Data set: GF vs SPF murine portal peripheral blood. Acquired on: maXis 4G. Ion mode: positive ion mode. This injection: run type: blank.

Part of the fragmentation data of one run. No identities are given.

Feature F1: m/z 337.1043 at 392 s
156.0463	149
165.0948	165
185.0131	180
217.8500	153
221.0589	196
251.9501	180
310.0250	172
313.2057	184
324.9203	153
337.1055	999

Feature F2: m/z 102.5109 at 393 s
79.0195	221
82.9929	23
88.0243	999
89.8798	23
97.0300	435
100.0294	22

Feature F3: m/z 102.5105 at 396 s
79.0198	412
84.9621	28
88.0246	999
97.0305	250

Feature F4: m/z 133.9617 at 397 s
92.8987	99
103.0409	167
105.9525	96
106.0065	80
111.9868	93
114.0334	107
116.9333	47
122.9709	93
123.9650	999
133.9592	200

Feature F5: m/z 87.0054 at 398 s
74.9766	411
75.0156	999

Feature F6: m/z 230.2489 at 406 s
95.0856	67
158.9624	107
175.1191	122
187.1123	70
191.0222	79
195.1373	85
202.0810	69
212.2413	109
225.0553	63
230.2509	999

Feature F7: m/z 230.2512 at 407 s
84.9602	160
102.9466	177
112.0483	173
121.0142	164
131.0001	476
141.9757	173
160.9537	173
203.0002	190
206.9664	177
230.2501	999

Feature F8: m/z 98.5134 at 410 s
79.0185	123
83.0007	168
86.0066	110
87.0052	999
88.0252	181
96.0105	759
97.0112	175

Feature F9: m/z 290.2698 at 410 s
121.0137	155
129.0405	159
130.8939	178
131.0031	281
171.1230	159
220.8995	155
242.2454	190
248.0887	226
278.1881	159
290.2681	999

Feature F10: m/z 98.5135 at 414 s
78.0017	224
87.0060	999
87.1153	50
95.0091	100
96.0100	545

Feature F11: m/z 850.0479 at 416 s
133.0143	67
319.9401	68
346.1890	67
349.8415	63
448.8831	57
471.9577	68
623.0020	58
675.9890	210
807.9971	999
809.0031	267

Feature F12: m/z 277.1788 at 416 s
106.0838	759
112.9946	759
148.8995	819
174.8995	739
185.0643	999
205.1026	859
221.1184	899
237.0203	859
257.1722	939
258.9855	939

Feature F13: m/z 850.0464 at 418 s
175.9858	76
227.9302	146
236.9769	69
247.9315	72
377.9951	75
490.9406	69
675.9766	110
729.4066	81
808.0027	999
809.0078	137

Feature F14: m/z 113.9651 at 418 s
81.9959	103
82.9933	103
90.9507	209
91.0022	999
92.0009	95
100.0061	466
100.9468	262
102.0144	151
110.0215	103
113.9662	642

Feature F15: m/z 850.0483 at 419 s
228.9097	84
320.9227	134
442.0152	84
543.9568	107
544.1053	89
600.9323	98
675.9801	166
808.0012	999
809.0070	182
850.0469	225

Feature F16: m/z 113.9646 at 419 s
81.9963	262
82.9968	111
90.9494	684
91.0029	790
92.0011	226
100.0077	398
100.9441	176
103.0091	116
112.0141	128
113.9642	999

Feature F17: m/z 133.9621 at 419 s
91.9313	41
92.9012	67
97.9910	96
101.0172	93
109.9380	55
122.9741	53
123.9651	999
124.0453	81
125.9962	65
128.9218	84

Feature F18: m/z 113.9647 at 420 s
82.9802	121
83.0611	144
86.9764	199
89.9643	140
90.9493	398
91.0023	480
92.0028	300
100.0081	667
100.0297	148
113.9648	999

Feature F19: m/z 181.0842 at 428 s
113.9677	265
123.0432	294
123.0834	545
139.9232	734
141.9224	381
141.9602	927
153.0470	241
159.9640	338
177.9799	188
181.0876	999

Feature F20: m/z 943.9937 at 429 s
107.9692	141
153.0843	178
169.0131	166
494.8605	196
603.1455	144
739.9202	144
753.2125	155
780.7695	189
815.7477	152
943.9940	999

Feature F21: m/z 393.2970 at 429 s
113.1308	809
116.9777	476
129.8867	548
131.0061	749
153.0054	452
189.0074	440
238.9055	583
259.0252	999
291.1654	535
333.0278	548

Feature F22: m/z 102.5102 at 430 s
78.9768	41
79.0195	339
80.0146	23
87.9774	25
88.0248	999
88.0752	25
97.0300	286
99.0250	42
100.0089	59
100.0303	34

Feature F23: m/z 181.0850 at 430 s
95.9716	110
113.9651	158
118.9460	227
130.9635	112
139.9636	230
157.9353	358
158.9787	192
159.9675	363
176.9796	107
181.0845	999

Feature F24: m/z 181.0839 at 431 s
131.9749	141
135.0551	119
136.9778	107
141.9608	350
156.0942	133
159.9698	401
167.9846	110
175.0338	138
175.9118	124
181.0816	999

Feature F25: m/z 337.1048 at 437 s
153.0262	169
162.9252	157
187.0284	153
203.1044	165
208.9767	145
252.9460	145
256.0160	165
284.1832	177
297.0558	181
337.1053	999

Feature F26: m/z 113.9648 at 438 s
82.9979	80
87.9925	111
90.0192	98
90.9507	153
91.0015	429
92.0024	295
100.0085	140
100.9428	169
102.0004	109
113.9648	999

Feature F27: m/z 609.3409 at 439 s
131.0013	56
251.0772	54
316.9784	48
345.3321	61
380.0559	48
445.0007	47
506.2712	59
547.9649	70
567.1213	48
609.3383	999

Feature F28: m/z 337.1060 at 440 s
190.1858	313
221.8942	195
249.1896	177
262.0830	245
265.0147	173
293.1045	191
298.0005	186
301.7021	182
335.2077	241
337.1049	999

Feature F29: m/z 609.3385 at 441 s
159.0033	22
191.0270	22
240.0000	22
251.0322	20
323.9420	23
372.1167	24
402.3257	20
534.5762	20
607.3156	62
609.3391	999

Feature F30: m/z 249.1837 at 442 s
149.0592	696
152.0419	589
158.9728	999
174.0432	874
189.9719	660
190.1092	767
222.1988	892
227.9685	642
238.9771	749
242.8891	767

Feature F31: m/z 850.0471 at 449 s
226.9139	65
227.9254	111
241.9386	62
243.9412	58
276.9543	55
431.9340	67
675.9811	81
808.0011	999
809.0007	143
850.0416	152

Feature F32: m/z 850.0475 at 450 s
155.9847	68
245.9374	113
297.9298	71
306.9211	68
654.6415	75
753.9520	68
808.0010	999
809.0065	211
810.0195	79
850.0401	82

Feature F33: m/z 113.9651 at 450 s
74.9749	170
82.9971	245
90.9493	469
91.0035	858
92.0019	158
93.0034	162
97.0672	133
100.0068	328
101.0052	162
113.9647	999

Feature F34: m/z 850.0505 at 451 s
212.9157	271
220.9816	139
263.0576	139
549.1320	105
698.0240	101
700.1377	113
784.0020	101
807.9997	999
809.0046	211
850.0519	194

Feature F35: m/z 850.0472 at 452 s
146.0233	77
155.0040	74
174.9930	68
416.8354	65
533.7072	111
558.6954	74
808.0062	999
809.0002	444
810.0148	83
850.0452	285

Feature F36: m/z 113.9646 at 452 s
81.9970	131
85.1026	83
90.9488	255
91.0035	999
92.0014	272
100.9448	117
101.0048	162
107.0130	131
109.0117	145
113.9636	927

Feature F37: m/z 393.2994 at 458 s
119.0870	84
141.0142	90
184.9534	132
216.9326	108
228.9132	130
297.1318	99
314.8482	154
320.9475	108
334.8737	137
393.3009	999

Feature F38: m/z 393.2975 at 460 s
111.0501	125
149.0119	110
174.9194	125
233.0441	135
251.0823	115
280.8790	107
344.2677	135
367.0037	130
370.8501	170
393.2960	999

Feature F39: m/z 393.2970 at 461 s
149.0122	54
226.9609	66
254.1478	49
261.0067	56
304.9350	51
308.9318	74
336.8609	51
345.7905	60
358.8612	81
393.2945	999

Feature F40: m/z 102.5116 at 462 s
79.0190	476
81.0169	30
87.9795	30
88.0241	999
92.0001	34
97.0284	503
100.0337	38

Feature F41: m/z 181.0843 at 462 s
84.9392	96
97.9665	141
123.0814	112
131.0036	93
139.9237	120
140.9899	117
141.9639	179
152.9519	117
169.0959	96
181.0841	999

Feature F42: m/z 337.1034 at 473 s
111.1164	185
170.9961	128
185.0783	135
202.0573	160
202.0939	178
250.9142	128
255.8682	195
335.1603	231
335.2130	323
337.1065	999

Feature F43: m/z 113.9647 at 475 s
81.9994	203
82.9938	173
86.9954	160
90.9496	575
91.0091	355
92.0025	199
97.0669	285
100.0045	333
101.0047	169
113.9640	999

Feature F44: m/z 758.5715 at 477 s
115.0396	241
125.0041	262
184.0726	999
326.0858	150
541.8870	193
559.4343	160
590.9846	160
626.7866	164
635.6801	171
758.5799	707

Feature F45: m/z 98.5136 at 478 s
78.0020	580
82.0703	38
87.0064	590
95.0104	192
95.0314	196
96.0111	999
97.0121	171

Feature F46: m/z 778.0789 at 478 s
160.9888	200
202.9733	204
301.0172	195
425.1084	213
504.9896	200
593.9095	213
598.8276	195
693.9955	999
711.4545	209
736.0297	336

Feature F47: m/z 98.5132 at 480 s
81.0697	68
87.0052	999
96.0100	373

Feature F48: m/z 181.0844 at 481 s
102.9527	175
121.1001	127
123.0412	275
124.0536	124
141.9209	179
141.9565	124
162.8834	127
162.9238	175
167.0247	130
181.0824	999

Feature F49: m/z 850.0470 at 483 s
116.0340	101
245.9382	103
320.9225	129
385.4471	116
517.7886	103
675.9622	114
702.5170	103
807.9932	999
809.0020	329
850.0577	177

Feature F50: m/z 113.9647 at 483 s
80.9388	143
82.0004	301
83.0519	210
90.9456	258
91.0019	991
100.0076	436
103.0119	143
109.0100	159
113.9650	999

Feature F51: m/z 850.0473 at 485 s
183.9520	60
250.0860	54
285.0010	52
359.9530	63
563.9666	68
768.8723	52
807.9996	999
808.9930	140
810.0009	53
850.0558	105

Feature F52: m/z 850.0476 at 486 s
174.9271	68
218.9411	68
228.9072	124
352.7994	67
372.0587	78
543.9590	157
645.2231	67
808.0012	999
808.9957	151
809.0391	127

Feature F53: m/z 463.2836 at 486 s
132.9885	123
200.9942	177
243.1370	999
243.8203	111
244.1410	259
261.1480	145
284.9355	126
325.1066	117
361.2564	126
377.9153	145

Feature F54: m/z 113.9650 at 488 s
81.9974	137
82.9965	271
83.0617	137
90.0197	137
90.9470	232
91.0017	559
91.9998	341
93.0743	158
100.0078	535
113.9647	999

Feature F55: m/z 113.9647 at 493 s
81.9942	104
83.0649	118
90.9491	280
91.0013	674
92.0016	786
97.0242	163
98.8605	77
100.0066	461
101.9441	212
113.9675	999

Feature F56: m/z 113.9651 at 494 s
80.9938	177
81.9985	141
90.9470	122
91.0040	260
91.9989	292
97.0650	158
99.0074	164
100.0057	306
108.9621	135
113.9633	999

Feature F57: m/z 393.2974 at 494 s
125.0248	156
205.0030	168
218.9917	184
233.1178	204
250.8825	176
309.1648	168
315.0862	160
325.1638	164
332.7473	216
393.2966	999

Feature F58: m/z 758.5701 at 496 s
151.0732	73
183.9545	67
184.0728	999
261.0416	71
482.9067	65
516.8047	62
571.3120	71
651.8532	73
673.9662	67
758.5646	602

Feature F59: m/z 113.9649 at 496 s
80.9346	124
87.0486	176
90.9488	315
91.0018	999
91.0227	142
92.0013	135
99.0052	149
100.0074	180
100.9463	128
113.9617	339

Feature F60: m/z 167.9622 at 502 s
84.9610	999
85.1010	86
102.9733	98
119.0279	117
125.9866	441
127.9852	89
143.9937	91
149.0112	81
150.0578	84
151.0036	113

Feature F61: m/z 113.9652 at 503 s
82.9987	155
90.9503	248
91.0029	999
92.0005	268
92.9491	89
95.0898	95
100.0019	155
100.9459	72
103.0109	110
113.9643	516

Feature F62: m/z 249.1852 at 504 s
95.0225	73
117.0922	92
138.9502	85
143.0007	68
165.9899	109
166.9855	170
179.0352	106
194.9022	80
209.0050	97
249.1853	999

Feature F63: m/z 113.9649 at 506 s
81.9829	129
91.0019	425
91.0586	75
91.0849	77
92.0033	95
100.0070	290
100.9424	109
103.9477	72
111.0180	106
113.9654	999

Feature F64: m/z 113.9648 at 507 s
81.9979	59
83.0593	38
90.9497	207
91.0008	226
100.0054	227
100.9411	138
101.0062	118
102.0091	46
108.9612	59
113.9646	999

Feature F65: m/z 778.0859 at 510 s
146.9817	211
151.0092	166
204.0862	237
207.9229	188
244.0160	220
312.9398	166
457.9387	188
549.0460	175
586.0263	175
693.9941	999

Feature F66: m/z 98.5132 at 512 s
78.0002	240
87.0051	999
88.0032	113
93.0028	97
96.0102	733

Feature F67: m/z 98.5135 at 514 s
81.4248	100
87.0050	999
87.5345	109
88.0033	131
96.0147	176
98.5123	358

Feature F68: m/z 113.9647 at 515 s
81.9958	441
90.9506	409
91.0018	664
93.0064	207
100.0093	159
100.9429	377
101.0033	213
103.9488	181
108.9589	377
113.9651	999

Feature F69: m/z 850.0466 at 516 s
129.0554	57
136.9189	82
233.1413	58
304.9286	99
458.6889	61
462.7504	71
675.9855	202
808.0050	999
809.0089	171
809.9986	89

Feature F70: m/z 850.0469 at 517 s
276.0122	90
314.8342	63
433.1570	69
452.9759	74
552.0234	79
693.9895	124
808.0060	999
809.0002	227
846.5173	94
850.0406	120

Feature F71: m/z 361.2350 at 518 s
157.0200	49
188.0815	52
211.0899	52
222.9357	52
245.0586	58
267.2610	52
279.7035	64
309.0217	52
357.9889	48
361.2353	999

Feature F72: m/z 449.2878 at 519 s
188.0773	50
215.0875	42
217.8627	50
221.9993	47
295.2318	43
310.8896	45
329.1029	37
360.2468	45
409.1573	53
449.2849	999

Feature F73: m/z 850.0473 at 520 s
181.0302	102
236.9580	123
299.9296	111
374.7412	86
675.9796	109
807.8887	114
807.9415	114
808.0006	999
809.0239	155
850.0469	195

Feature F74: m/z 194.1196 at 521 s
89.0610	154
107.0541	118
107.9621	182
109.9599	182
117.9631	141
135.0444	205
149.0118	123
151.9530	136
169.9598	154
194.1202	999

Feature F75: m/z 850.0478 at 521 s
167.9395	111
233.9818	113
275.9585	96
299.9268	102
372.1702	96
372.9730	92
441.7776	87
583.9661	119
808.0034	999
808.9882	209

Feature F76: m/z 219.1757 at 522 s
96.9732	158
97.0135	131
123.0757	154
131.0035	143
135.0785	204
137.9230	139
142.0823	147
167.0279	139
170.0248	162
219.1753	999

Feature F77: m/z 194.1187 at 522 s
107.9621	138
109.9572	405
133.9763	130
135.0471	578
137.1003	118
142.9697	134
149.0131	319
153.9448	122
154.9485	177
194.1171	999

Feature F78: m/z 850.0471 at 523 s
225.9283	72
227.9341	108
318.0831	80
429.9706	77
473.1563	79
563.9633	94
583.9714	121
807.9991	999
808.9883	85
850.0381	131

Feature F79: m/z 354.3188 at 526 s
113.0754	322
131.0002	341
145.1033	212
162.0625	180
212.9372	203
295.1193	180
314.2967	239
330.8954	244
331.3104	999
336.9578	359

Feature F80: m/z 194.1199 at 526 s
95.0481	198
107.9618	408
108.9602	226
109.9599	278
135.0456	555
151.9528	238
152.9521	194
170.9591	186
171.9536	278
194.1206	999

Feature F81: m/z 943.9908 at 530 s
109.9759	177
330.9452	197
376.8727	217
452.7501	261
454.1649	266
480.7607	177
510.8726	246
520.9860	236
608.4855	187
943.9780	999

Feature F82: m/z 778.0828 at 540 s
146.9859	215
184.0743	426
235.9666	198
385.2724	202
561.9706	202
577.0953	280
646.1951	194
693.9847	999
698.9718	215
736.0463	482

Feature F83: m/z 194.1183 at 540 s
88.9709	216
107.9601	414
111.0862	253
112.9981	180
135.0444	506
138.0712	249
141.9387	230
168.9452	184
169.9635	193
194.1167	999

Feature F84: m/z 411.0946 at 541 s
130.8923	127
157.0205	86
183.0396	100
191.0676	97
211.2195	88
225.0746	97
241.9066	97
353.1713	93
386.9144	95
411.0948	999

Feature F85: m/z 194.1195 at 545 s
75.0465	120
99.0279	126
109.9603	315
117.9596	161
125.9661	110
135.0437	583
138.0438	135
139.0067	101
172.9918	98
194.1213	999

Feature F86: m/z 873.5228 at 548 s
184.0695	92
246.8215	58
271.1092	43
399.0880	43
591.0559	47
623.3221	52
746.0336	46
869.5572	129
870.5845	46
873.5156	999

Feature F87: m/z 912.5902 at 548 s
164.9899	259
173.0450	235
184.0730	235
227.0901	247
263.1641	282
516.1946	247
642.5703	253
909.5435	694
910.5390	241
912.5870	999

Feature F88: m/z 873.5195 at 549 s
177.1189	49
225.9032	56
235.9094	59
275.0747	47
287.1436	62
353.0443	52
378.9342	56
623.9955	61
639.3303	58
873.5203	999

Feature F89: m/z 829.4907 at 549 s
81.0710	49
179.0980	62
201.0314	43
452.0898	55
605.1358	46
625.1544	45
771.4775	45
826.5701	58
827.4512	57
829.4926	999

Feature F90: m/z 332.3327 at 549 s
84.9621	139
91.0563	356
138.0076	123
229.0131	151
240.2691	463
271.0524	126
280.1198	126
308.2134	139
323.1117	126
332.3307	999

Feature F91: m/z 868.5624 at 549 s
181.0839	367
222.9913	377
277.2184	999
303.0821	367
335.8620	377
354.8106	459
437.0737	398
543.2876	439
632.6608	377
674.5205	408

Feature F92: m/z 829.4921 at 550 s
184.0766	35
200.0999	33
271.1121	38
375.1715	33
403.1886	49
485.7814	32
527.9805	32
757.4272	36
826.5358	42
829.4918	999

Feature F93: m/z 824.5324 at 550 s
87.0438	162
104.1093	166
147.0864	216
184.0695	174
262.9410	262
315.1458	235
416.2873	166
450.1978	185
514.0602	224
824.5331	999

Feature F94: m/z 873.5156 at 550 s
171.0301	112
257.1360	97
285.0457	97
309.1381	112
359.1621	168
527.7939	127
568.0753	127
656.1721	107
869.5397	110
873.5133	999

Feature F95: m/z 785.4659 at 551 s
125.0007	33
166.0656	40
184.0751	418
239.1301	26
277.2203	35
535.2646	27
536.2690	31
551.2660	33
781.5125	73
785.4655	999

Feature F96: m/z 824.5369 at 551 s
79.0561	636
257.1340	597
267.1252	610
277.2113	999
406.8570	610
463.9911	610
470.1989	649
472.9410	765
822.0098	714
824.5461	700

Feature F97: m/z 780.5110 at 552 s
184.0752	999
185.0769	143
233.1924	100
271.1277	91
271.1537	102
277.2197	90
525.2751	76
693.9855	206
736.0291	185
780.5109	266

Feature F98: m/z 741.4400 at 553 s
227.1277	20
243.0842	26
271.1168	16
271.1503	27
277.2159	25
278.2272	16
507.2419	19
683.3601	18
738.4941	21
741.4393	999

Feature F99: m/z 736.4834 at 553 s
133.1058	82
147.0827	224
165.0912	96
184.0710	115
233.1879	172
278.2235	89
343.8978	82
367.2251	104
606.6251	89
736.4868	999

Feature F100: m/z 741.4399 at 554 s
184.0709	56
206.9651	40
221.0811	42
247.0478	42
258.1054	40
264.2754	43
308.0943	38
323.3241	48
630.6270	38
741.4382	999

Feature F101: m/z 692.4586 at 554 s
89.0618	97
122.0663	108
147.0786	110
195.0136	84
211.1282	82
233.1875	178
271.1151	90
277.2178	300
463.2135	99
692.4619	999

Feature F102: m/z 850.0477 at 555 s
80.9492	58
123.0807	66
223.9355	74
246.9223	80
248.9179	84
675.9863	154
806.7693	66
807.9985	999
809.0123	222
850.0424	103

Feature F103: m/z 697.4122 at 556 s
184.0744	29
216.0742	35
244.7775	31
287.1111	54
327.1036	29
552.7668	32
625.3173	61
636.8871	29
694.4743	51
697.4102	999

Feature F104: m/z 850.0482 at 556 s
175.9874	76
236.9620	117
245.9339	89
254.9708	78
336.9446	77
359.0291	72
583.9640	122
807.9992	999
809.0074	111
850.0421	132

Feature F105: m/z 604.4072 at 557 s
121.0669	274
133.0860	110
165.0940	94
228.0946	91
233.1897	165
277.2205	179
321.2450	85
559.3958	91
602.4963	75
604.4068	999

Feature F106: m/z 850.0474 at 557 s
113.0584	101
248.9219	109
297.9310	118
320.9079	106
463.1878	111
543.9583	159
808.0101	999
808.9989	321
809.9870	210
850.0421	109

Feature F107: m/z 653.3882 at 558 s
117.0904	48
155.0385	52
214.0953	58
271.8917	48
373.8112	66
396.0876	55
423.4649	47
453.8611	50
650.4279	77
653.3864	999

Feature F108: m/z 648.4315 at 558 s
80.9490	200
133.0847	264
165.0920	139
184.0754	171
268.7728	129
277.2132	532
367.7243	129
445.2902	139
573.0796	148
648.4258	999

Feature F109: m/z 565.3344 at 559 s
158.9511	12
190.9550	11
328.9770	11
339.2201	11
400.9078	11
425.7879	11
478.3353	12
507.2574	14
562.3799	18
565.3364	999

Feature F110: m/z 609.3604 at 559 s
76.9748	28
89.0605	28
149.0161	42
221.1650	43
235.0332	33
293.2507	36
433.3526	34
456.9969	29
500.8855	29
609.3624	999

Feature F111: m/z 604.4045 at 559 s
191.0356	157
192.1538	135
199.0661	129
212.0275	135
234.1812	138
277.2246	148
424.8157	138
507.0002	126
551.2794	192
604.4050	999

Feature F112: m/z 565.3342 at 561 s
132.9881	39
219.0508	29
243.0999	30
294.1754	30
315.1424	49
373.1478	26
432.2578	29
488.9071	26
539.0311	30
565.3349	999

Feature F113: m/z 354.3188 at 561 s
75.0289	440
77.0059	354
99.0623	401
129.0746	222
145.1029	209
165.0951	273
323.7720	213
331.3014	999
332.3176	474
354.3170	538

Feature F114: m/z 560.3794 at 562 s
156.9774	833
219.0490	650
226.9978	650
235.0453	683
345.1973	733
457.0455	683
493.0469	866
504.1078	799
516.3683	799
519.4910	999

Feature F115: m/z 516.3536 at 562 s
121.0645	422
211.0942	200
271.1484	204
335.1485	195
350.0385	213
350.2750	195
360.2010	345
471.3361	213
472.3394	268
516.3477	999

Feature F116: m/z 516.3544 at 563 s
147.0870	122
165.0849	142
229.0162	128
307.1052	134
342.3234	120
362.2046	122
439.2108	125
474.2489	147
499.3253	128
516.3553	999

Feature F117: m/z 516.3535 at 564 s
107.0145	309
143.0731	309
216.1011	268
286.9502	315
366.1680	295
423.0419	315
471.3365	463
493.1365	288
501.3228	288
516.3508	999

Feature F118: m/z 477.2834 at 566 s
149.0124	58
153.0254	45
178.9097	49
273.1328	50
292.2240	50
378.8459	45
433.8815	45
439.7251	45
452.8143	55
477.2834	999
